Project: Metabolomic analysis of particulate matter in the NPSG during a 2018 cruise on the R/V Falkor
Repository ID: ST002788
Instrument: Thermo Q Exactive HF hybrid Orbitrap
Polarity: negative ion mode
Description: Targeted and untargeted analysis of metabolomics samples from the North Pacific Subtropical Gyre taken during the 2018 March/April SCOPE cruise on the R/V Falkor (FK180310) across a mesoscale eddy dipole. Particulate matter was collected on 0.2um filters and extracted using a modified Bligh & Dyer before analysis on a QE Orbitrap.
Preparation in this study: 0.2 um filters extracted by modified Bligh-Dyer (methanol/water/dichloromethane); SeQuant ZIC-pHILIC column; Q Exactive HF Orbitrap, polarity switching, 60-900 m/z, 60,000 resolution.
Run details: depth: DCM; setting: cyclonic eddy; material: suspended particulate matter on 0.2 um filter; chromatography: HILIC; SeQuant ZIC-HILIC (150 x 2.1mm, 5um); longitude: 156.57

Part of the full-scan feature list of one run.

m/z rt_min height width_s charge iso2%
782.009 9.27 7.4e4 10 - -
462.990 9.29 3.6e5 28 - -
106.922 9.29 3.5e5 33 - -
409.986 9.29 2.5e5 19 - -
327.486 9.29 2.4e5 22 - -
623.997 9.29 2.2e5 17 - -
463.988 9.29 1.8e5 20 - -
624.996 9.29 1.8e5 17 - -
695.334 9.29 1.7e5 15 - -
598.494 9.29 1.6e5 17 - -
491.489 9.29 1.4e5 17 1 46
783.006 9.29 1.2e5 14 - -
176.952 9.29 9.9e4 29 - -
568.997 9.29 9.7e4 16 - -
438.485 9.29 9.5e4 14 - -
144.991 9.29 9.3e4 43 - -
246.982 9.30 3.6e5 34 - -
180.946 9.30 7.4e4 33 - -
91.966 9.32 2.4e5 34 - -
497.660 9.32 9.3e4 16 - -
490.490 9.33 1.5e5 22 - -
408.988 9.33 1.4e5 17 - -
302.981 9.33 1.1e5 26 - -
784.005 9.33 9.2e4 16 - -
541.496 9.33 8.6e4 18 - -
697.331 9.33 8.5e4 18 - -
434.491 9.33 8.4e4 16 - -
692.671 9.33 7.5e4 11 - -
383.485 9.35 1.6e5 19 - -
694.002 9.35 1.4e5 15 1 -
625.994 9.35 1.3e5 17 - -
838.673 9.35 1.3e5 16 - -
544.492 9.35 8.3e4 16 - -
542.495 9.35 8.0e4 14 - -
757.504 9.35 7.3e4 5 - -
696.665 9.36 1.2e5 5 - -
785.004 9.36 1.2e5 17 - -
677.000 9.36 1.0e5 5 - -
499.657 9.36 1.0e5 17 - -
543.493 9.36 9.8e4 17 - -
500.322 9.36 8.6e4 7 - -
513.996 9.36 8.1e4 15 - -
411.984 9.38 1.3e5 23 - -
148.863 9.42 6.7e5 40 - -
92.959 9.46 2.9e5 5 - -
130.995 9.46 7.3e4 6 - -
128.998 9.47 1.2e5 7 - -
150.860 9.47 9.7e4 29 - -
112.984 9.49 3.8e5 36 - -
159.905 9.49 1.8e5 15 - -
204.857 9.50 9.0e4 12 - -
68.995 9.52 7.5e4 61 - -
60.981 9.53 8.7e4 16 - -
96.921 9.55 6.7e5 4 - -
208.934 9.55 2.4e5 11 - -
168.884 9.55 1.5e5 4 - -
170.881 9.55 1.2e5 4 - -
188.847 9.55 8.9e4 6 - -
210.931 9.55 8.1e4 12 - -
186.882 9.56 5.2e5 9 - -
216.856 9.56 1.3e5 8 1 36
156.911 9.56 1.2e5 14 - -
240.790 9.56 1.1e5 5 - -
228.806 9.58 6.7e5 5 1 25
188.879 9.58 6.6e5 8 - -
206.846 9.58 6.6e5 8 1 55
113.923 9.58 5.5e5 15 - -
204.848 9.58 3.9e5 7 1 13
190.877 9.58 3.0e5 8 1 -
214.859 9.58 2.6e5 9 - -
320.732 9.58 2.5e5 4 1 59
212.862 9.58 2.2e5 8 - -
318.735 9.58 1.7e5 4 - -
76.990 9.58 1.7e5 4 - -
189.880 9.58 1.6e5 8 - -
210.840 9.58 1.5e5 7 - -
187.883 9.58 1.2e5 8 - -
314.906 9.58 9.8e4 5 - -
324.727 9.58 7.6e4 3 - -
246.870 9.58 7.3e4 6 - -
184.894 9.59 2.7e5 7 - -
186.890 9.59 1.9e5 9 - -
169.917 9.59 1.8e5 9 - -
226.907 9.59 1.3e5 6 - -
228.904 9.59 1.2e5 7 - -
138.920 9.59 9.8e4 8 - -
202.860 9.59 7.7e4 11 - -
195.810 9.61 4.4e5 5 - -
292.073 9.61 1.3e5 7 - -
242.080 9.61 1.3e5 10 - -
150.918 9.61 8.4e4 6 - -
162.842 9.61 7.6e4 10 - -
108.936 9.62 6.5e5 16 - -
96.953 9.62 1.4e5 21 - -
134.864 9.64 6.5e5 12 - -
166.927 9.64 3.0e5 17 - -
169.833 9.64 2.9e5 6 - -
167.836 9.64 2.7e5 6 - -
136.862 9.64 2.6e5 12 - -
110.933 9.64 2.5e5 14 - -
208.941 9.64 1.3e5 16 - -
134.894 9.64 1.1e5 8 - -
152.947 9.65 4.8e5 13 1 23
170.833 9.65 3.7e5 8 - -
60.869 9.65 3.2e5 4 - -
168.836 9.65 2.3e5 6 - -
101.023 9.65 2.0e5 8 - -
168.924 9.65 1.9e5 9 - -
172.830 9.65 1.8e5 7 - -
171.831 9.65 1.7e5 6 - -
122.035 9.65 1.4e5 6 - -
210.938 9.65 1.3e5 11 - -
224.918 9.65 9.3e4 12 - -
120.954 9.65 8.7e4 21 - -
198.078 9.65 7.3e4 17 - -
233.103 9.67 1.7e5 47 - -
65.013 9.67 1.6e5 9 - -
65.997 9.67 8.4e4 7 - -
61.002 9.68 2.3e5 17 - -
151.950 9.68 2.3e5 13 - -
61.009 9.68 1.4e5 19 - -
249.098 9.68 1.2e5 25 - -
101.959 9.68 7.7e4 8 - -
122.034 9.70 1.1e5 4 - -
61.005 9.70 1.0e5 5 - -
76.958 9.70 8.2e4 12 - -
83.049 9.72 1.3e5 10 - -
307.140 9.72 8.8e4 22 - -
61.017 9.73 3.9e5 20 - -
131.034 9.73 3.2e5 18 - -
155.058 9.73 1.8e5 23 - -
273.029 9.73 1.0e5 9 - -
157.000 9.73 8.9e4 15 - -
257.103 9.73 7.4e4 6 - -
128.032 9.75 3.8e5 14 - -
227.324 9.75 1.2e5 14 - -
88.003 9.75 9.0e4 53 - -
134.981 9.76 6.3e5 53 1 -
61.017 9.76 5.5e5 12 - -
245.103 9.76 1.2e5 96 - -
94.963 9.76 1.2e5 28 - -
95.975 9.78 1.1e5 10 - -
158.007 9.78 1.1e5 12 - -
174.941 9.78 9.3e4 13 - -
60.967 9.79 6.4e5 12 - -
60.869 9.79 4.0e5 14 - -
105.959 9.79 2.1e5 12 - -
243.124 9.79 1.5e5 90 - -
146.071 9.79 8.9e4 10 - -
80.011 9.81 4.3e5 4 - -
156.942 9.81 3.5e5 5 - -
61.027 9.81 1.9e5 11 - -
190.942 9.81 1.4e5 17 - -
125.035 9.81 8.3e4 11 - -
60.974 9.82 1.7e5 14 - -
61.010 9.82 1.4e5 15 - -
142.916 9.82 1.0e5 28 - -
60.016 9.82 8.6e4 5 - -
256.947 9.82 7.7e4 11 - -
105.959 9.84 2.8e5 39 - -
157.086 9.84 1.4e5 36 - -
127.050 9.84 8.3e4 8 - -
113.023 9.84 7.4e4 7 - -
98.973 9.85 8.9e4 11 - -
123.901 9.87 6.2e5 216 - -
256.236 9.87 3.5e5 66 - -
201.077 9.87 2.2e5 62 - -
115.003 9.88 6.0e5 26 - -
145.061 9.88 2.7e5 14 - -
219.087 9.88 2.6e5 51 - -
189.077 9.88 2.1e5 26 - -
128.034 9.88 1.3e5 54 - -
137.035 9.88 1.1e5 8 - -
208.934 9.88 1.1e5 13 - -
198.956 9.88 9.7e4 15 - -
214.933 9.88 9.0e4 6 - -
60.983 9.90 6.7e5 5 - -
91.029 9.90 3.4e5 17 - -
68.013 9.90 2.8e5 16 - -
163.062 9.90 2.7e5 12 - -
187.061 9.90 2.2e5 56 - -
231.087 9.90 2.0e5 40 - -
97.065 9.90 2.0e5 75 - -
289.130 9.90 2.0e5 21 - -
124.051 9.90 2.0e5 11 - -
110.035 9.90 1.8e5 8 - -
123.055 9.90 1.6e5 16 - -
108.019 9.90 1.2e5 8 - -
147.067 9.90 1.2e5 23 - -
93.008 9.90 1.1e5 27 - -
127.896 9.90 1.1e5 41 - -
96.008 9.90 8.7e4 5 - -
144.056 9.90 8.1e4 15 - -
101.023 9.91 2.3e5 14 - -
61.036 9.91 1.7e5 23 - -
201.113 9.91 1.4e5 69 - -
333.156 9.91 9.3e4 7 - -
317.161 9.91 9.1e4 19 - -
168.004 9.91 8.5e4 16 - -
122.035 9.93 1.9e5 17 - -
